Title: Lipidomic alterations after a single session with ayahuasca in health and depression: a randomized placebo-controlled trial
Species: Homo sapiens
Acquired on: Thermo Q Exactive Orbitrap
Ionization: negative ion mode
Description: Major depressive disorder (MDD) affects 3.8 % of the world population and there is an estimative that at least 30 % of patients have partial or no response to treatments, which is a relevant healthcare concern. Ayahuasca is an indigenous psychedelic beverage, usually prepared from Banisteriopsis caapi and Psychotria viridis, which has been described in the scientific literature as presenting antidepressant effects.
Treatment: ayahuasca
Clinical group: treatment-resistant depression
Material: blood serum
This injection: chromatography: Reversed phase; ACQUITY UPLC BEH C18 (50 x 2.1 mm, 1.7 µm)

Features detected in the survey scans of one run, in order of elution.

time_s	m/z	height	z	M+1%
492	337.3114	2.5e5	-	-
492	599.2154	1.7e5	-	-
492	604.2528	1.2e5	-	-
492	433.2092	9.3e4	-	-
493	857.5190	5.3e5	1	66
493	141.0113	2.9e5	-	-
493	369.3014	1.8e5	-	-
493	624.2361	1.8e5	-	-
493	856.5646	1.6e5	-	-
493	182.9887	1.2e5	-	-
493	216.0045	1.2e5	-	-
493	378.0589	1.2e5	-	-
493	371.1706	9.3e4	-	-
493	375.2031	8.9e4	-	-
493	465.5778	3.1e5	-	-
493	465.0472	2.6e5	-	-
493	431.0302	1.9e5	-	-
493	112.9824	1.3e5	-	-
493	543.3041	1.3e5	-	-
493	200.9451	1.2e5	-	-
493	473.2822	1.2e5	-	-
493	375.9961	1.2e5	-	-
493	285.2074	1.1e5	-	-
493	529.2691	1.0e5	-	-
494	257.1397	1.5e5	-	-
494	284.0302	1.2e5	-	-
494	363.0429	1.2e5	-	-
494	525.3091	1.2e5	-	-
494	249.1497	1.1e5	-	-
494	381.0328	1.1e5	-	-
495	817.5800	2.3e5	-	-
495	237.9929	1.8e5	-	-
495	841.5790	1.7e5	-	-
495	472.2862	1.6e5	-	-
495	586.3324	1.5e5	-	-
495	248.0799	1.5e5	-	-
495	855.5920	1.4e5	-	-
495	522.2805	1.2e5	-	-
495	415.2326	1.1e5	-	-
495	588.3073	1.1e5	-	-
495	313.1294	1.1e5	-	-
495	479.2874	1.0e5	-	-
495	403.2705	9.6e4	-	-
495	833.5198	3.7e5	1	43
495	242.2208	2.5e5	-	-
495	257.2398	1.5e5	-	-
495	403.1967	1.5e5	-	-
495	327.2541	1.5e5	-	-
495	621.2625	1.2e5	-	-
495	675.5420	1.1e5	-	-
495	245.9971	9.8e4	-	-
496	137.0275	4.8e5	-	-
496	567.2248	3.1e5	-	-
496	126.9873	1.9e5	-	-
496	485.3069	1.5e5	-	-
496	209.0044	1.4e5	-	-
496	203.0291	1.3e5	-	-
496	283.1915	1.3e5	-	-
496	633.4943	1.2e5	-	-
496	283.1554	1.2e5	-	-
496	187.1340	1.1e5	-	-
496	376.2966	9.9e4	-	-
497	279.9181	5.3e5	-	-
497	453.2981	4.4e5	-	-
497	465.5682	3.3e5	-	-
497	255.1240	1.4e5	-	-
497	301.0780	1.4e5	-	-
497	271.1192	1.3e5	-	-
497	393.1709	1.1e5	-	-
498	336.9101	2.0e5	-	-
498	621.2080	1.9e5	-	-
498	168.0197	1.5e5	-	-
498	300.2629	1.4e5	-	-
498	127.0401	1.1e5	-	-
498	341.2700	9.2e4	-	-
498	209.9342	1.1e5	-	-
498	475.2538	1.1e5	-	-
498	433.2093	1.0e5	-	-
499	125.0971	1.4e5	-	-
499	415.1980	1.2e5	-	-
499	320.9974	1.1e5	-	-
499	171.0201	1.1e5	-	-
500	202.0294	2.6e5	-	-
500	509.3505	2.1e5	-	-
500	331.1763	1.3e5	-	-
500	516.2838	1.2e5	-	-
500	468.0137	1.1e5	-	-
500	448.2922	1.0e5	-	-
501	465.4307	4.0e5	1	42
501	141.0111	3.2e5	-	-
501	446.2608	2.1e5	-	-
501	287.9113	1.2e5	-	-
501	840.5762	3.7e5	-	-
501	423.3843	3.1e5	-	-
501	418.9140	1.6e5	-	-
501	183.0330	1.4e5	-	-
501	259.1188	1.2e5	-	-
501	113.0608	1.2e5	-	-
502	437.2767	5.0e5	-	-
502	647.5116	2.2e5	1	58
502	466.2656	1.7e5	-	-
502	390.9149	1.6e5	-	-
502	366.2699	1.6e5	-	-
502	423.2599	1.5e5	-	-
502	431.2278	1.5e5	-	-
502	543.3211	1.4e5	-	-
502	357.1919	1.4e5	-	-
502	173.0819	1.3e5	-	-
503	373.1865	1.9e5	-	-
503	271.1192	1.8e5	-	-
503	224.0233	1.7e5	-	-
503	323.2207	1.2e5	-	-
504	126.9051	2.2e5	-	-
504	392.9054	1.7e5	-	-
504	162.0197	1.4e5	-	-
504	449.0989	1.4e5	-	-
504	463.3286	1.2e5	-	-
504	182.9886	1.2e5	-	-
504	301.0775	1.1e5	-	-
504	298.1566	1.4e5	-	-
504	473.2822	1.4e5	-	-
504	274.9621	1.2e5	-	-
505	465.3614	3.3e5	-	-
505	487.2100	2.7e5	-	-
505	377.0036	2.5e5	-	-
505	407.2654	2.4e5	-	-
505	731.4776	2.2e5	-	-
505	270.2523	2.1e5	-	-
505	779.5892	2.1e5	-	-
505	660.5539	1.6e5	-	-
505	378.0588	1.6e5	-	-
505	801.2633	1.4e5	-	-
505	157.0506	1.4e5	-	-
505	415.2326	1.2e5	-	-
506	525.2506	3.1e5	-	-
506	217.0136	3.1e5	-	-
506	331.1399	2.0e5	-	-
506	199.1341	1.8e5	-	-
506	485.2137	1.6e5	-	-
506	453.3950	1.5e5	-	-
506	520.2415	5.4e5	-	-
506	568.3624	2.3e5	-	-
506	359.1524	2.2e5	-	-
506	466.0403	1.6e5	-	-
506	243.1603	1.4e5	-	-
506	441.0166	1.3e5	-	-
506	141.0922	1.1e5	-	-
507	563.2834	2.3e5	-	-
507	172.1425	1.8e5	-	-
507	495.4420	1.6e5	-	-
507	312.2990	1.3e5	-	-
507	285.1708	1.0e5	-	-
508	137.0275	4.0e5	-	-
508	427.2147	2.4e5	-	-
508	563.2732	2.0e5	-	-
508	663.5286	1.9e5	-	-
508	257.1032	1.8e5	-	-
508	396.9837	1.6e5	-	-
508	433.3173	1.3e5	-	-
509	521.2769	4.4e5	-	-
509	337.2362	3.6e5	-	-
509	687.5420	3.0e5	-	-
509	687.5727	2.2e5	-	-
509	407.2938	2.2e5	-	-
509	351.2207	1.9e5	-	-
509	856.5639	1.7e5	-	-
509	466.3540	1.7e5	-	-
509	311.9013	1.3e5	-	-
509	465.5852	2.5e5	-	-
509	592.3207	1.9e5	-	-
509	621.2626	1.8e5	-	-
509	817.5793	1.6e5	-	-
509	168.0302	1.6e5	-	-
509	412.9808	1.4e5	-	-
509	803.2635	1.4e5	-	-
509	126.9872	1.4e5	-	-
509	116.0800	1.2e5	-	-
510	297.2800	3.9e5	-	-
510	229.1079	1.6e5	-	-
510	479.3064	1.6e5	-	-
510	361.1870	1.4e5	-	-
510	163.0766	1.3e5	-	-
510	221.0666	1.3e5	-	-
511	466.3377	3.3e5	-	-
511	463.2932	2.5e5	-	-
511	532.2870	2.5e5	-	-
511	267.2331	2.2e5	-	-
511	438.2783	1.8e5	-	-
511	118.9695	1.7e5	-	-
511	387.3296	1.3e5	-	-
511	562.2886	1.3e5	-	-
511	496.8898	1.2e5	-	-
512	239.1290	2.0e5	-	-
512	213.0155	1.5e5	-	-
512	642.2631	2.0e5	-	-
512	790.6166	2.0e5	-	-
512	180.0667	2.0e5	-	-
512	537.4879	1.9e5	-	-
512	544.2315	1.7e5	-	-
512	509.3153	1.6e5	-	-
512	529.2693	1.5e5	-	-
512	331.1765	1.4e5	-	-
512	122.0329	1.4e5	-	-
512	302.9991	1.2e5	-	-
513	468.2470	3.4e5	-	-
513	681.3019	2.5e5	-	-
513	127.0400	1.8e5	-	-
513	301.1657	1.8e5	-	-
513	358.9457	1.4e5	-	-
513	215.1652	1.2e5	-	-
514	431.0302	1.9e5	-	-
514	375.2032	1.6e5	-	-
514	407.2933	2.1e5	-	-
514	621.2078	1.9e5	-	-
514	141.0614	1.7e5	-	-
514	291.0077	1.6e5	-	-
514	328.9588	1.3e5	-	-
515	847.6265	4.6e5	-	-
515	551.3433	1.8e5	-	-
516	264.1607	2.4e5	-	-
516	243.1238	1.9e5	-	-
516	593.5153	1.8e5	-	-
516	173.1183	1.7e5	-	-
516	741.2963	1.6e5	-	-
516	192.1395	1.4e5	-	-
516	330.8925	1.3e5	-	-
516	116.0799	1.2e5	-	-
516	224.0235	1.2e5	-	-
516	163.0400	1.1e5	-	-
517	465.0494	2.7e5	-	-
517	495.3180	1.5e5	-	-
517	196.9944	1.4e5	-	-
517	141.0533	1.3e5	-	-
517	686.5689	4.8e5	-	-
517	125.0971	2.1e5	-	-
517	625.2874	2.0e5	-	-
517	256.9459	1.1e5	-	-
518	542.3005	4.4e5	-	-
518	548.3154	3.8e5	-	-
518	779.5896	3.1e5	-	-
518	588.3068	2.6e5	-	-
518	841.5791	2.2e5	-	-
518	434.8610	1.9e5	-	-
518	441.0187	1.8e5	-	-
518	259.1188	1.5e5	-	-
518	200.9451	1.4e5	-	-
518	298.2468	1.0e5	-	-
519	375.2936	5.1e5	-	-
519	465.0326	4.1e5	-	-
519	431.3378	3.0e5	-	-
519	597.2180	2.6e5	-	-
519	664.3216	1.9e5	-	-
519	209.9691	1.8e5	-	-
519	203.0296	1.6e5	-	-
519	294.1796	1.6e5	-	-
519	134.8651	1.6e5	-	-
519	383.3170	1.5e5	-	-
519	203.9827	1.5e5	-	-
519	317.1971	1.4e5	-	-
519	217.1080	1.4e5	-	-
519	183.0331	1.3e5	-	-
519	489.3180	1.1e5	-	-
519	269.0132	1.0e5	-	-
520	421.3095	5.0e5	-	-
520	217.0128	3.3e5	-	-
520	835.5348	2.6e5	-	-
520	466.2655	2.4e5	-	-
520	227.1655	1.3e5	-	-
520	465.0420	5.5e5	-	-
520	497.3163	3.7e5	-	-
520	137.0271	3.1e5	-	-
520	487.2900	3.1e5	-	-
520	691.5608	3.0e5	-	-
520	203.9909	2.1e5	-	-
520	140.9723	1.9e5	-	-
520	466.3541	1.8e5	-	-
520	543.3044	1.7e5	-	-
520	401.2189	1.6e5	-	-
520	112.9823	1.6e5	-	-
520	245.9969	1.3e5	-	-
520	562.2881	1.3e5	-	-
520	433.3159	1.2e5	-	-
521	515.2814	4.3e5	-	-
521	391.3059	3.5e5	-	-
521	141.0112	3.3e5	-	-
521	909.5496	2.7e5	-	-
521	517.2798	2.5e5	-	-
521	463.3285	2.4e5	-	-
521	360.9768	2.1e5	-	-
521	827.5994	1.8e5	-	-
522	407.2826	5.8e5	-	-
522	465.5751	4.9e5	-	-
522	484.2648	3.0e5	-	-
522	544.2312	2.9e5	-	-
522	687.5423	2.4e5	-	-
522	665.3181	1.8e5	-	-
522	403.2334	1.3e5	-	-
522	275.0266	1.3e5	-	-
522	199.1339	2.3e5	-	-
522	203.0296	1.7e5	-	-
522	345.1557	1.6e5	-	-
522	376.2963	1.4e5	-	-
523	465.5816	4.1e5	-	-
523	437.0256	2.5e5	-	-
523	378.0589	2.3e5	-	-
523	473.2826	2.3e5	-	-
523	201.0770	1.9e5	-	-
523	396.9836	1.9e5	-	-
523	415.2332	1.8e5	-	-
523	364.9856	1.7e5	-	-
523	811.5421	1.4e5	-	-
523	423.2602	1.1e5	-	-
524	446.2609	2.5e5	-	-
524	551.3433	2.3e5	-	-
524	299.1499	2.2e5	-	-
524	479.3059	1.9e5	-	-
524	766.2878	1.9e5	-	-
524	565.3584	1.6e5	-	-
524	629.3397	1.5e5	-	-
525	318.0366	3.9e5	-	-
525	141.0110	2.8e5	-	-
525	209.0045	2.3e5	-	-
525	363.0428	2.1e5	-	-
525	187.0976	2.0e5	-	-
525	637.3056	1.9e5	-	-
525	287.0448	1.9e5	-	-
525	447.3345	1.9e5	-	-
525	415.1977	1.8e5	-	-
525	113.0608	1.6e5	-	-
525	285.0264	1.6e5	-	-
525	802.2656	1.5e5	-	-
525	593.5156	1.2e5	-	-
525	602.3102	4.3e5	-	-
525	434.8604	2.0e5	-	-
525	669.2571	2.0e5	-	-
525	485.2141	1.8e5	-	-
525	182.9886	1.6e5	-	-
525	510.3529	1.5e5	-	-
525	200.9451	1.3e5	-	-
526	417.3407	2.6e5	-	-
526	234.1580	1.7e5	-	-
527	369.3012	2.0e5	-	-
527	327.2540	1.9e5	-	-
527	126.9050	1.7e5	-	-
528	466.0456	1.6e5	-	-
528	651.2474	1.5e5	-	-
528	379.0546	1.3e5	-	-
528	466.5848	1.2e5	-	-
528	313.1653	2.6e5	-	-
528	789.6132	2.5e5	-	-
528	228.2050	2.1e5	-	-
528	327.1806	2.0e5	-	-
528	967.5526	1.9e5	-	-
528	360.9774	1.7e5	-	-
528	224.9930	1.5e5	-	-
529	194.0823	4.3e5	-	-
529	280.9743	1.7e5	-	-
529	793.5674	1.6e5	-	-
529	203.9827	1.3e5	-	-
529	163.0402	1.1e5	-	-
530	137.0275	4.6e5	-	-
530	203.9907	2.2e5	-	-
530	180.0666	2.1e5	-	-
530	116.5793	1.7e5	-	-
530	604.2528	2.9e5	-	-
530	257.1032	1.8e5	-	-
530	291.0078	1.5e5	-	-
530	203.0294	1.5e5	-	-
531	465.5683	4.3e5	-	-
531	199.0455	2.7e5	-	-
531	304.9643	2.6e5	-	-
531	202.9969	2.0e5	-	-
531	364.9858	1.9e5	-	-
531	449.0989	1.9e5	-	-
531	192.1395	1.6e5	-	-
531	561.3256	1.6e5	-	-
531	270.2525	1.4e5	-	-
531	169.0169	1.1e5	-	-
532	565.3790	3.6e5	-	-
532	826.5972	3.5e5	1	49
532	302.9991	2.2e5	-	-
532	227.1654	1.8e5	-	-
532	187.1340	1.6e5	-	-
533	778.5868	3.1e5	1	68
533	202.0295	2.6e5	-	-
533	731.4774	2.0e5	-	-
533	358.9459	1.8e5	-	-
533	140.9725	1.7e5	-	-
533	766.2883	1.6e5	-	-
533	687.5421	1.5e5	-	-
533	224.0234	1.3e5	-	-
533	545.2849	4.0e5	-	-
533	852.6119	2.6e5	-	-
533	519.3491	2.4e5	-	-
533	285.2708	2.3e5	-	-
533	418.9137	2.2e5	-	-
533	234.1579	1.9e5	-	-
533	466.3540	1.9e5	-	-
534	137.0274	5.1e5	-	-
534	480.3253	4.4e5	-	-
